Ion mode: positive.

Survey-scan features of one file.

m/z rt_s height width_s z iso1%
183.969 593 1.1e1 12 - -
339.833 593 5.8e0 11 - -
149.942 594 2.2e1 12 - -
128.954 594 1.9e1 8 - -
165.989 594 1.5e1 29 - -
119.964 594 1.5e1 28 - -
126.967 594 1.5e1 8 - -
221.089 594 4.1e0 6 - -
133.930 595 8.1e0 8 - -
100.105 595 7.1e0 8 - -
128.034 595 7.1e0 8 - -
243.884 596 2.3e1 10 - -
135.971 596 1.1e1 17 - -
100.370 596 1.1e1 10 - -
306.881 596 1.0e1 7 - -
130.972 596 8.1e0 4 - -
133.979 597 1.5e1 12 - -
188.976 597 9.1e0 6 - -
156.991 598 2.4e1 18 - -
147.945 598 2.4e1 9 - -
185.989 598 1.3e1 9 - -
130.015 598 9.1e0 13 - -
109.517 598 7.1e0 11 - -
101.458 598 6.4e0 14 - -
152.977 598 5.4e0 11 - -
112.966 599 1.1e1 7 - -
166.987 599 4.8e0 7 - -
163.968 601 1.3e1 9 - -
179.996 601 8.1e0 16 - -
100.667 601 6.1e0 10 - -
259.869 602 1.3e1 7 - -
283.858 602 9.7e0 11 - -
102.090 602 8.6e0 6 - -
106.911 602 8.1e0 7 - -
103.009 602 5.1e0 15 - -
184.929 603 2.0e1 19 - -
293.876 603 1.7e1 9 - -
244.890 603 1.1e1 8 - -
350.267 604 5.9e0 9 - -
100.639 604 5.1e0 13 - -
